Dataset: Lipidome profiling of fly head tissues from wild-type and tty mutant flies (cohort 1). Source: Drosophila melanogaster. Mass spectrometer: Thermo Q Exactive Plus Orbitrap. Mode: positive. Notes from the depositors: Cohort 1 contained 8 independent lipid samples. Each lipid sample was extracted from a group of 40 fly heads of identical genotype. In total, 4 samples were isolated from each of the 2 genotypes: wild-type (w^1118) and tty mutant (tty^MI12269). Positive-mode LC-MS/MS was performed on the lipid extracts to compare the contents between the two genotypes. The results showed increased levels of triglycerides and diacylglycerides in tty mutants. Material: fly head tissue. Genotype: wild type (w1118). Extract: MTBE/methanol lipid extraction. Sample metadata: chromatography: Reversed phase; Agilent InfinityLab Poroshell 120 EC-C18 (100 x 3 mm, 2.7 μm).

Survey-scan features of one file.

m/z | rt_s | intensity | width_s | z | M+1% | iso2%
341.305 | 561 | 2.0e5 | 27 | 1 | 22 | -
367.189 | 561 | 1.9e5 | 16 | - | - | -
399.358 | 561 | 1.4e5 | 12 | 1 | 24 | -
509.331 | 561 | 5.6e4 | 12 | - | - | -
323.294 | 561 | 7.0e4 | 16 | - | - | -
576.332 | 562 | 5.1e4 | 8 | 1 | 31 | -
399.394 | 563 | 1.4e5 | 14 | 1 | 29 | -
319.299 | 563 | 1.1e5 | 17 | 1 | 26 | -
441.441 | 564 | 1.3e5 | 13 | 1 | 30 | -
387.310 | 564 | 7.1e4 | 19 | 1 | 30 | -
376.318 | 565 | 3.5e5 | 13 | 1 | 24 | -
307.224 | 565 | 6.7e4 | 23 | - | - | -
314.341 | 565 | 5.8e4 | 14 | - | - | -
570.457 | 565 | 1.4e5 | 13 | 1 | 30 | -
455.457 | 565 | 8.4e4 | 12 | - | - | -
331.224 | 565 | 6.5e4 | 13 | - | - | -
326.269 | 566 | 3.7e5 | 16 | 1 | 21 | -
668.311 | 566 | 6.3e4 | 12 | - | - | -
355.190 | 567 | 1.2e5 | 12 | - | - | -
500.358 | 567 | 5.5e4 | 12 | - | - | -
386.363 | 568 | 4.9e5 | 16 | 1 | 28 | -
583.324 | 568 | 1.5e5 | 13 | - | - | -
408.345 | 568 | 1.5e5 | 14 | - | - | -
601.335 | 568 | 1.1e5 | 11 | - | - | -
740.441 | 568 | 5.8e4 | 11 | - | - | -
657.351 | 568 | 5.2e4 | 11 | - | - | -
372.217 | 569 | 1.1e5 | 12 | - | - | -
476.300 | 569 | 6.7e4 | 16 | - | - | -
526.431 | 570 | 2.2e5 | 13 | - | - | -
380.337 | 570 | 2.2e5 | 15 | - | - | -
674.439 | 570 | 1.2e5 | 18 | 1 | 38 | -
353.264 | 570 | 8.6e4 | 10 | - | - | -
473.468 | 570 | 5.5e4 | 15 | - | - | -
498.257 | 571 | 3.3e5 | 13 | - | - | -
475.297 | 571 | 2.3e5 | 14 | - | - | -
534.364 | 571 | 1.9e5 | 20 | 1 | 26 | -
656.347 | 571 | 1.2e5 | 11 | - | - | -
344.316 | 571 | 1.1e5 | 32 | 1 | 24 | -
430.389 | 571 | 9.9e4 | 13 | 1 | 33 | -
363.310 | 571 | 6.8e4 | 12 | - | - | -
